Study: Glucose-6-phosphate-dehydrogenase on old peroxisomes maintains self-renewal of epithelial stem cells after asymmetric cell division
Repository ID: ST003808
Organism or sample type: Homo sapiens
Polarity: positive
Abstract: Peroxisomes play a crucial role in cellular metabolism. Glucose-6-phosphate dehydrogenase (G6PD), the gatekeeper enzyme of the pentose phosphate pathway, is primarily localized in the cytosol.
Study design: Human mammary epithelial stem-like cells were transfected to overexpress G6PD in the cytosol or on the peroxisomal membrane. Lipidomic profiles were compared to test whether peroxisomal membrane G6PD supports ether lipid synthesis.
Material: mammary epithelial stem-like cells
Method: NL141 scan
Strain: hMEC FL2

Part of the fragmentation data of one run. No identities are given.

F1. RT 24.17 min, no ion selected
LARGE (> 25 %) | 622.8000 / 647.5000 / 691.8000 / 716.6000 / 717.8000 / 731.3000 / 737.1000 / 744.0000 / 744.5000 / 745.4000 / 751.1000 / 760.8000 / 770.6000 / 785.6000 / 795.4000 / 805.2000 / 829.9000 / 854.7000 / 864.4000 / 874.1000

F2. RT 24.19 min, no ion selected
LARGE (> 25 %) | 643.5000 / 668.2000 / 677.9000 / 683.4000 / 692.9000 / 702.7000 / 710.1000 / 712.3000 / 713.6000 / 737.2000 / 744.5000 / 747.0000 / 771.8000 / 777.8000 / 781.5000 / 792.3000 / 816.0000 / 817.6000 / 850.5000 / 875.3000

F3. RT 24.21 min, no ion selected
LARGE (> 25 %) | 623.5000 / 650.2000 / 654.3000 / 664.2000 / 673.9000 / 698.7000 / 701.8000 / 708.4000 / 714.1000 / 718.1000 / 733.2000 / 743.0000 / 744.2000 / 745.8000 / 757.9000 / 767.7000 / 777.4000 / 812.0000 / 826.8000 / 876.6000

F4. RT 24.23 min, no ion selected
LARGE (> 25 %) | 630.7000 / 650.3000 / 660.0000 / 665.3000 / 675.0000 / 684.8000 / 712.2000 / 719.3000 / 735.4000 / 744.7000 / 747.6000 / 759.0000 / 778.5000 / 788.3000 / 793.7000 / 813.0000 / 822.9000 / 832.6000 / 847.6000 / 857.3000

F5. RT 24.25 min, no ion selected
LARGE (> 25 %) | 621.7000 / 646.4000 / 656.2000 / 661.5000 / 667.0000 / 690.7000 / 711.1000 / 717.2000 / 717.9000 / 725.1000 / 727.5000 / 730.3000 / 740.1000 / 752.5000 / 770.7000 / 809.0000 / 823.9000 / 843.5000 / 864.6000 / 878.0000

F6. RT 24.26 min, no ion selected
LARGE (> 25 %) | 642.4000 / 652.1000 / 672.6000 / 676.9000 / 686.7000 / 692.1000 / 697.5000 / 701.7000 / 711.4000 / 721.2000 / 745.5000 / 755.7000 / 780.4000 / 805.1000 / 814.9000 / 830.1000 / 836.7000 / 839.7000 / 849.4000 / 874.1000

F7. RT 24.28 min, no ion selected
LARGE (> 25 %) | 628.5000 / 653.2000 / 663.0000 / 687.7000 / 696.1000 / 697.5000 / 712.4000 / 716.8000 / 718.1000 / 732.1000 / 739.7000 / 741.8000 / 745.5000 / 756.7000 / 766.6000 / 776.3000 / 801.1000 / 831.5000 / 835.6000 / 870.1000

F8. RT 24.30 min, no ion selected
LARGE (> 25 %) | 629.5000 / 639.3000 / 664.0000 / 673.8000 / 683.5000 / 708.3000 / 733.0000 / 742.9000 / 744.6000 / 752.6000 / 777.4000 / 793.8000 / 811.9000 / 821.7000 / 831.4000 / 836.6000 / 846.4000 / 856.2000 / 865.9000 / 875.6000

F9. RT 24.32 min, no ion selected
LARGE (> 25 %) | 625.5000 / 650.3000 / 670.9000 / 675.0000 / 684.7000 / 694.5000 / 729.0000 / 738.7000 / 745.4000 / 763.5000 / 768.9000 / 798.0000 / 803.3000 / 813.0000 / 822.7000 / 832.5000 / 844.7000 / 857.2000 / 867.0000 / 876.8000

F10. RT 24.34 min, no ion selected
LARGE (> 25 %) | 626.4000 / 660.9000 / 676.0000 / 685.6000 / 705.2000 / 720.3000 / 729.9000 / 739.7000 / 740.9000 / 744.6000 / 764.5000 / 774.3000 / 784.0000 / 799.1000 / 808.9000 / 828.4000 / 843.4000 / 853.2000 / 868.2000 / 877.9000

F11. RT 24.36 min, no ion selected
LARGE (> 25 %) | 622.3000 / 647.0000 / 671.7000 / 681.5000 / 691.3000 / 697.8000 / 706.2000 / 716.0000 / 718.3000 / 719.4000 / 721.4000 / 740.8000 / 744.6000 / 745.4000 / 750.5000 / 785.1000 / 809.7000 / 812.3000 / 815.2000 / 868.9000

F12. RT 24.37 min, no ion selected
LARGE (> 25 %) | 638.5000 / 643.0000 / 667.8000 / 677.5000 / 711.5000 / 712.1000 / 721.7000 / 736.8000 / 746.6000 / 756.4000 / 771.3000 / 781.1000 / 791.9000 / 801.6000 / 805.8000 / 840.3000 / 850.0000 / 850.9000 / 855.4000 / 874.7000
